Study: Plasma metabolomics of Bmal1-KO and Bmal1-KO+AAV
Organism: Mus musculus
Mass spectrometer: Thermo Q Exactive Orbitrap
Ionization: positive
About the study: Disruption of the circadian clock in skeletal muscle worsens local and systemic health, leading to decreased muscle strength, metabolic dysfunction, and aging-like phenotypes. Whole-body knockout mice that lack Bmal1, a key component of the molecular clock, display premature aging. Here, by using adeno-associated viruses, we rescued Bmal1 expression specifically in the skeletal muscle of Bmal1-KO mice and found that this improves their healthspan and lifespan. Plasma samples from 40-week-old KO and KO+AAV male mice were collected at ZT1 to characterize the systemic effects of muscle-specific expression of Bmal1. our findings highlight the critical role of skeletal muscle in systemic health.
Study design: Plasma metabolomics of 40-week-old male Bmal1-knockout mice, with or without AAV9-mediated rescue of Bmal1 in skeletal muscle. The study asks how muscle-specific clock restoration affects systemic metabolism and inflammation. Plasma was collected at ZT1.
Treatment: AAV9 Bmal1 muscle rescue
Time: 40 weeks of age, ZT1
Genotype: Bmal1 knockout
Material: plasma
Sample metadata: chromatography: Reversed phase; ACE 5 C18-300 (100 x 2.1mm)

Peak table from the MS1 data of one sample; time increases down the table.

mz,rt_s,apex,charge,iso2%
91.006,4,6.7e5,-,-
160.964,4,2.2e5,-,-
190.977,4,1.8e5,-,-
116.972,4,1.7e5,-,-
138.980,4,1.0e6,-,-
142.991,4,1.0e6,-,-
359.165,4,9.5e5,-,-
213.982,4,9.4e5,-,-
171.959,4,9.4e5,-,-
157.973,4,9.2e5,-,-
335.165,4,9.1e5,-,-
91.009,4,9.0e5,-,-
223.988,4,8.9e5,-,-
102.509,4,8.0e5,-,-
326.919,4,7.6e5,-,-
147.975,4,7.3e5,-,-
228.195,4,7.0e5,-,-
77.001,4,6.8e5,-,-
147.476,4,6.0e5,-,-
417.746,4,5.9e5,-,-
170.960,4,5.6e5,-,-
337.166,4,5.4e5,-,-
79.997,4,5.0e5,-,-
119.025,4,4.4e5,-,-
149.940,4,4.2e5,-,-
136.468,4,4.1e5,-,-
113.518,4,4.1e5,-,-
70.992,4,3.9e5,-,-
370.353,4,3.9e5,-,-
244.190,4,2.1e5,-,-
169.989,4,1.3e5,-,-
369.350,4,9.3e5,-,-
226.011,4,7.8e5,-,-
107.518,4,7.5e5,-,-
101.071,4,6.6e5,-,-
430.747,4,6.3e5,-,-
478.717,4,5.5e5,-,-
808.581,4,5.2e5,1,-
185.982,4,4.5e5,-,-
502.326,4,3.4e5,-,-
250.177,4,3.3e5,-,-
125.071,4,3.2e5,-,-
199.000,4,3.2e5,-,-
226.179,4,3.1e5,-,-
506.359,4,2.9e5,-,-
810.595,4,2.5e5,-,-
247.166,4,1.5e5,-,-
780.550,4,1.3e5,-,-
88.076,4,3.3e5,-,-
116.107,4,2.0e5,-,-
122.096,4,1.7e5,-,-
130.122,4,1.4e5,-,-
130.522,4,3.9e5,-,-
108.023,4,2.2e5,-,-
81.521,4,7.3e5,-,-
167.012,4,7.2e5,-,-
147.970,4,3.3e5,-,-
91.028,4,3.3e5,-,-
102.536,4,3.1e5,-,-
119.014,4,3.0e5,-,-
83.536,4,2.9e5,-,-
95.044,4,2.6e5,-,-
282.909,4,2.6e5,1,-
94.546,4,2.0e5,-,-
123.040,4,1.8e5,-,-
156.975,4,1.7e5,-,-
346.008,4,1.7e5,-,-
73.532,4,1.6e5,-,-
122.547,4,1.4e5,-,-
156.966,5,5.0e5,-,-
128.971,5,4.7e5,-,-
169.977,5,4.7e5,-,-
169.997,5,4.6e5,-,-
195.993,5,3.7e5,-,-
165.983,5,3.1e5,-,-
149.956,5,2.3e5,-,-
208.943,5,1.9e5,-,-
241.883,5,1.9e5,-,-
276.896,5,1.7e5,-,-
197.992,5,1.6e5,-,-
170.469,5,1.3e5,-,-
214.003,5,1.2e5,-,-
249.969,5,1.2e5,-,-
128.951,5,8.7e5,-,-
178.990,5,1.7e5,-,-
226.954,5,1.2e5,-,-
176.971,5,8.1e5,1,-
236.938,5,1.2e5,-,-
82.538,8,7.1e5,-,-
120.024,9,5.3e5,-,-
101.060,9,7.3e5,1,-
99.044,9,3.0e5,-,-
97.065,9,1.1e5,-,-
115.075,11,6.9e5,-,-
87.044,11,6.2e5,1,-
143.106,11,5.2e5,-,-
186.956,11,5.2e5,-,-
129.091,11,5.1e5,-,-
221.153,11,4.9e5,-,-
125.096,11,2.9e5,-,-
